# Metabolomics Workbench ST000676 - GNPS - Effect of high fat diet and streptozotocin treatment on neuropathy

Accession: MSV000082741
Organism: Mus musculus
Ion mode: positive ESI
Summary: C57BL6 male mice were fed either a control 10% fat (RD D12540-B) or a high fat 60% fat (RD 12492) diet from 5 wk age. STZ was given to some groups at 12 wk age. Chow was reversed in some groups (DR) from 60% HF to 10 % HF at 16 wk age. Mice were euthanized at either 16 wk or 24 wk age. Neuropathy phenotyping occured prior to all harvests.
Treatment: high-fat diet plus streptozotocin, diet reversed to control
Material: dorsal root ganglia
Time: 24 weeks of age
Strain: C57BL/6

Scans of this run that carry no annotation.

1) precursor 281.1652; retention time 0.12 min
mass & Relative \\
149.0224 & 58 \\
150.0259 & 78 \\
151.0273 & 100 \\
206.0891 & 9 \\
207.0919 & 20 \\
281.1663 & 35 \\

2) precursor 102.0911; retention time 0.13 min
mass & Relative \\
60.0454 & 100 \\
60.0821 & 16 \\
102.0888 & 79 \\

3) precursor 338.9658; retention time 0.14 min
mass & Relative \\
59.0615 & 40 \\
60.0627 & 5 \\
60.0848 & 14 \\
88.1110 & 5 \\
98.9744 & 26 \\
102.0910 & 7 \\
102.1293 & 9 \\
127.0917 & 9 \\
149.0230 & 5 \\
158.9945 & 41 \\
164.9208 & 6 \\
174.9514 & 4 \\
189.1596 & 5 \\
196.1138 & 6 \\
198.9167 & 5 \\
204.9385 & 8 \\
212.9313 & 5 \\
219.0181 & 34 \\
219.0854 & 9 \\
236.9337 & 8 \\
256.1354 & 11 \\
256.1761 & 9 \\
256.9658 & 96 \\
278.9489 & 19 \\
279.0325 & 25 \\
279.0559 & 17 \\
279.0938 & 18 \\
297.9893 & 4 \\
321.1597 & 5 \\
321.1958 & 5 \\
322.2574 & 9 \\
338.9666 & 100 \\

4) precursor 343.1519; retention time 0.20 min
mass & Relative \\
163.0701 & 12 \\
256.1620 & 5 \\
301.1324 & 14 \\
302.1359 & 100 \\

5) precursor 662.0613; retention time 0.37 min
mass & Relative \\
112.8941 & 100 \\
114.8949 & 57 \\
136.9390 & 33 \\
218.9425 & 34 \\
244.7862 & 24 \\
246.7827 & 59 \\
248.7792 & 35 \\
260.7637 & 33 \\
262.7542 & 34 \\
264.7567 & 36 \\
268.8288 & 47 \\
292.8760 & 43 \\
300.9452 & 46 \\
306.7423 & 25 \\
316.9182 & 50 \\
317.9243 & 30 \\
320.7137 & 59 \\
322.7129 & 73 \\
336.6882 & 32 \\
338.6949 & 65 \\
396.6510 & 44 \\
398.9254 & 25 \\
399.9336 & 29 \\
465.9614 & 56 \\
472.5682 & 24 \\
480.9277 & 29 \\
481.9298 & 67 \\
498.6954 & 39 \\
510.5782 & 24 \\
512.5671 & 32 \\
526.5310 & 28 \\
528.5371 & 87 \\
530.5341 & 71 \\
563.9342 & 44 \\
586.5126 & 34 \\
588.4931 & 60 \\

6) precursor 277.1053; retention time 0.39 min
mass & Relative \\
112.8951 & 61 \\
136.9398 & 4 \\
277.1043 & 100 \\

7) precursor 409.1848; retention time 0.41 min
mass & Relative \\
112.8951 & 16 \\
114.8924 & 36 \\
136.9400 & 13 \\
138.9377 & 4 \\
210.8696 & 6 \\
212.8698 & 20 \\
234.9175 & 6 \\
268.8320 & 4 \\
308.8512 & 10 \\
310.8463 & 81 \\
409.1842 & 100 \\

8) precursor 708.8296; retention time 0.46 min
mass & Relative \\
136.9383 & 14 \\
218.9474 & 10 \\
234.9162 & 37 \\
292.8742 & 8 \\
316.9256 & 32 \\
332.8949 & 54 \\
414.9003 & 30 \\
425.1440 & 10 \\
430.8603 & 10 \\
431.0097 & 11 \\
512.8628 & 16 \\
512.8806 & 35 \\
528.8441 & 15 \\
528.8694 & 5 \\
610.8517 & 100 \\
610.9596 & 6 \\
610.9933 & 15 \\
611.0483 & 6 \\
648.7750 & 6 \\
648.8176 & 11 \\
708.8381 & 85 \\

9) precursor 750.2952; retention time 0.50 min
mass & Relative \\
364.1200 & 100 \\
425.1379 & 25 \\
750.2918 & 23 \\

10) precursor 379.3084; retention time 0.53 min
mass & Relative \\
88.1129 & 35 \\
114.8909 & 2 \\
136.9378 & 4 \\
164.0220 & 3 \\
211.1337 & 4 \\
232.0711 & 4 \\
250.0811 & 3 \\
252.9231 & 1 \\
260.1765 & 2 \\
276.1790 & 2 \\
277.1791 & 2 \\
278.0575 & 2 \\
281.0806 & 2 \\
281.1058 & 3 \\
281.1848 & 2 \\
292.1938 & 2 \\
292.2104 & 2 \\
294.1918 & 3 \\
294.9242 & 2 \\
295.1913 & 2 \\
296.1943 & 3 \\
296.9223 & 5 \\
297.1418 & 2 \\
303.2002 & 3 \\
304.2003 & 13 \\
305.1963 & 5 \\
319.1270 & 3 \\
330.1978 & 3 \\
334.9162 & 8 \\
344.2306 & 8 \\
361.2629 & 4 \\
362.1188 & 35 \\
362.2197 & 1 \\
362.2417 & 9 \\
376.2641 & 2 \\
379.3056 & 100 \\

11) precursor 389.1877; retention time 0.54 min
mass & Relative \\
79.0525 & 1 \\
105.0696 & 24 \\
106.0740 & 16 \\
107.0765 & 8 \\
112.8918 & 1 \\
121.0629 & 7 \\
122.0648 & 2 \\
140.1387 & 2 \\
147.0602 & 2 \\
176.8796 & 1 \\
269.1220 & 4 \\
283.1003 & 1 \\
291.0843 & 2 \\
306.0689 & 1 \\
307.1120 & 1 \\
329.1575 & 4 \\
329.1696 & 8 \\
354.2349 & 1 \\
371.1754 & 2 \\
371.2080 & 2 \\
372.2244 & 2 \\
372.2434 & 1 \\
372.3312 & 4 \\
389.1900 & 100 \\

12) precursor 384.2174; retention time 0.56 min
mass & Relative \\
59.0623 & 17 \\
117.0946 & 1 \\
176.8739 & 1 \\
302.1396 & 2 \\
328.1656 & 1 \\
367.2797 & 4 \\
384.2167 & 100 \\

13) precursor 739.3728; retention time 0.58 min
mass & Relative \\
414.2161 & 100 \\
425.1365 & 65 \\
739.3714 & 16 \\

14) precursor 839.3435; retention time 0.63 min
mass & Relative \\
425.1381 & 26 \\
453.1683 & 100 \\
463.3664 & 26 \\
464.3674 & 30 \\
839.3423 & 21 \\

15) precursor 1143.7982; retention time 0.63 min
mass & Relative \\
376.2605 & 52 \\
393.2869 & 99 \\
751.5123 & 32 \\
768.5419 & 100 \\
1143.7963 & 34 \\

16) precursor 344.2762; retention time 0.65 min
mass & Relative \\
85.0293 & 13 \\
98.9843 & 14 \\
174.9908 & 8 \\
241.2325 & 4 \\
251.0039 & 19 \\
285.2101 & 9 \\
309.1738 & 4 \\
309.2397 & 7 \\
327.0103 & 26 \\
327.0793 & 42 \\
327.1675 & 100 \\

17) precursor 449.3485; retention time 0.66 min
mass & Relative \\
74.0982 & 14 \\
297.1355 & 1 \\
298.1380 & 1 \\
302.1832 & 1 \\
376.2619 & 12 \\
432.2073 & 1 \\
449.3509 & 100 \\

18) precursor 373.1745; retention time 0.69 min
mass & Relative \\
59.0625 & 85 \\
298.2552 & 5 \\
316.2645 & 4 \\
356.1349 & 11 \\
356.2312 & 5 \\
373.1758 & 100 \\

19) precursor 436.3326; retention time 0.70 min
mass & Relative \\
376.2602 & 100 \\
377.2634 & 10 \\

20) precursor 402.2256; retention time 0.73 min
mass & Relative \\
88.0796 & 4 \\
88.1127 & 100 \\
385.2231 & 5 \\
385.2730 & 5 \\
402.2302 & 83 \\

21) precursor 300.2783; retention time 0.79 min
mass & Relative \\
58.0678 & 19 \\
123.1158 & 1 \\
140.1428 & 19 \\
149.1326 & 1 \\
209.1502 & 7 \\
235.1672 & 8 \\
259.1673 & 1 \\
261.1820 & 2 \\
263.7326 & 6 \\
265.2156 & 3 \\
275.1989 & 3 \\
283.1470 & 1 \\
283.2272 & 2 \\
300.2784 & 100 \\

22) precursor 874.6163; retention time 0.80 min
mass & Relative \\
460.4136 & 100 \\
689.6461 & 20 \\
874.6248 & 60 \\

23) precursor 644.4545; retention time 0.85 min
mass & Relative \\
230.2474 & 100 \\
365.1367 & 17 \\
366.1412 & 18 \\
644.4548 & 52 \\

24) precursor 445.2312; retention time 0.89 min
mass & Relative \\
59.0641 & 11 \\
102.1261 & 5 \\
103.0927 & 2 \\
103.1363 & 2 \\
202.9607 & 9 \\
202.9782 & 1 \\
220.9729 & 16 \\
315.0842 & 3 \\
315.0921 & 1 \\
333.0965 & 10 \\
392.1665 & 1 \\
427.2373 & 1 \\
428.1948 & 2 \\
428.3038 & 2 \\
445.2306 & 100 \\

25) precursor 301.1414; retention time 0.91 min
mass & Relative \\
58.0671 & 10 \\
59.0698 & 1 \\
140.1422 & 8 \\
141.1456 & 3 \\
180.9785 & 1 \\
209.1512 & 2 \\
210.1550 & 1 \\
235.1683 & 3 \\
236.1691 & 2 \\
240.2328 & 3 \\
259.1630 & 1 \\
261.1825 & 1 \\
264.2340 & 2 \\
275.2007 & 1 \\
276.2003 & 1 \\
301.1412 & 100 \\

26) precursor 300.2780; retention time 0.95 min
mass & Relative \\
57.0744 & 1 \\
58.0672 & 17 \\
123.1177 & 1 \\
130.9380 & 1 \\
135.1130 & 1 \\
136.0841 & 1 \\
140.1423 & 16 \\
171.1252 & 1 \\
178.0907 & 1 \\
188.0091 & 1 \\
209.1510 & 6 \\
235.1666 & 8 \\
258.1750 & 1 \\
259.1715 & 2 \\
261.1838 & 3 \\
263.7335 & 5 \\
264.2476 & 1 \\
265.1795 & 1 \\
265.2203 & 3 \\
275.1909 & 1 \\
275.2048 & 2 \\
282.2510 & 1 \\
282.3139 & 1 \\
282.3299 & 1 \\
283.1873 & 3 \\
283.2260 & 2 \\
283.2355 & 1 \\
283.2641 & 1 \\
291.7626 & 1 \\
300.2777 & 100 \\

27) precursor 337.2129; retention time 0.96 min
mass & Relative \\
59.0627 & 78 \\
215.1086 & 4 \\
279.0963 & 8 \\
337.2167 & 100 \\

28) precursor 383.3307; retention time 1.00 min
mass & Relative \\
59.0619 & 1 \\
81.0710 & 1 \\
107.0831 & 1 \\
159.1177 & 1 \\
175.1076 & 1 \\
301.1392 & 17 \\
322.9994 & 3 \\
365.3252 & 1 \\
366.2859 & 1 \\
383.3288 & 100 \\

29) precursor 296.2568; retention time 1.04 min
mass & Relative \\
149.0225 & 100 \\
205.0843 & 19 \\
279.1576 & 25 \\
296.2567 & 19 \\

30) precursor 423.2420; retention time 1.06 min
mass & Relative \\
59.0656 & 21 \\
85.0273 & 20 \\
86.0372 & 7 \\
180.9749 & 41 \\
180.9833 & 11 \\
199.0031 & 33 \\
199.1095 & 22 \\
200.1166 & 67 \\
362.9357 & 60 \\
363.1831 & 22 \\
369.2754 & 15 \\
388.3110 & 16 \\
406.3113 & 8 \\
423.2414 & 100 \\

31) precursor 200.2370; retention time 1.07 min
mass & Relative \\
54.9873 & 5 \\
98.9759 & 100 \\
140.0004 & 22 \\
158.9958 & 13 \\
159.0306 & 11 \\
200.2366 & 68 \\

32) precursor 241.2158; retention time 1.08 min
mass & Relative \\
98.9757 & 100 \\
140.0008 & 49 \\
158.9964 & 28 \\
159.0341 & 22 \\
180.9777 & 33 \\
181.0293 & 7 \\
200.0245 & 12 \\
200.0559 & 5 \\
200.0668 & 5 \\
241.2124 & 15 \\

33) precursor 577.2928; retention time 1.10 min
mass & Relative \\
59.0627 & 8 \\
133.0864 & 3 \\
164.0808 & 2 \\
177.1075 & 1 \\
278.2057 & 2 \\
278.2209 & 3 \\
280.1773 & 2 \\
360.2052 & 2 \\
388.2863 & 3 \\
428.3182 & 3 \\
448.2532 & 2 \\
560.3966 & 20 \\
577.2914 & 100 \\

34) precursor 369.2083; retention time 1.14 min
mass & Relative \\
59.0647 & 5 \\
102.1296 & 7 \\
103.1335 & 3 \\
119.0838 & 3 \\
121.0266 & 12 \\
133.1012 & 2 \\
135.0795 & 5 \\
149.0589 & 39 \\
158.0683 & 2 \\
159.0775 & 3 \\
163.0734 & 7 \\
173.0956 & 3 \\
191.1055 & 26 \\
197.1267 & 3 \\
205.1199 & 22 \\
212.1411 & 2 \\
219.1345 & 11 \\
247.1326 & 49 \\
274.2809 & 10 \\
275.2780 & 34 \\
296.2383 & 4 \\
301.1414 & 5 \\
313.1724 & 6 \\
323.1600 & 5 \\
323.2310 & 2 \\
327.0835 & 5 \\
333.2686 & 4 \\
334.2463 & 4 \\
341.2919 & 3 \\
351.1896 & 5 \\
351.2855 & 8 \\
352.2002 & 6 \\
352.2509 & 4 \\
369.2093 & 100 \\

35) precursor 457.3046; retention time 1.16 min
mass & Relative \\
59.0618 & 19 \\
71.0587 & 2 \\
71.0825 & 1 \\
102.1297 & 1 \\
113.1308 & 1 \\
180.9778 & 3 \\
198.9971 & 3 \\
215.1069 & 1 \\
229.1275 & 1 \\
337.2066 & 6 \\
399.2484 & 5 \\
399.2866 & 2 \\
423.2342 & 4 \\
440.2599 & 10 \\
440.3004 & 1 \\
457.3112 & 100 \\

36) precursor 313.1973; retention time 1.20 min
mass & Relative \\
91.0544 & 78 \\
107.0488 & 30 \\
121.0277 & 14 \\
135.0795 & 58 \\
149.0220 & 100 \\
149.0569 & 21 \\
163.0751 & 17 \\
163.1099 & 29 \\
191.1057 & 96 \\
205.0865 & 25 \\
239.0735 & 6 \\
295.1670 & 16 \\

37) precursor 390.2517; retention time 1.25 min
mass & Relative \\
57.0732 & 2 \\
88.0734 & 2 \\
88.1091 & 4 \\
146.0611 & 6 \\
208.0294 & 1 \\
214.1259 & 4 \\
223.0831 & 1 \\
224.0624 & 1 \\
230.1606 & 4 \\
281.2284 & 2 \\
306.1800 & 10 \\
306.2047 & 1 \\
323.2617 & 2 \\
331.2214 & 2 \\
337.2816 & 2 \\
341.2297 & 5 \\
349.0459 & 3 \\
355.1905 & 3 \\
355.2538 & 1 \\
355.2761 & 4 \\
355.2909 & 2 \\
355.3102 & 3 \\
373.1754 & 2 \\
373.2667 & 13 \\
373.3076 & 3 \\
390.2462 & 100 \\

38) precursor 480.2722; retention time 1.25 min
mass & Relative \\
308.2935 & 10 \\
339.2543 & 100 \\
480.2751 & 51 \\

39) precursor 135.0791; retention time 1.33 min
mass & Relative \\
77.0410 & 32 \\
91.0556 & 12 \\
107.0490 & 100 \\
120.0557 & 7 \\
135.0816 & 48 \\

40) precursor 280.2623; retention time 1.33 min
mass & Relative \\
121.0279 & 5 \\
149.0230 & 100 \\
150.0262 & 96 \\
205.0844 & 6 \\
206.0894 & 18 \\
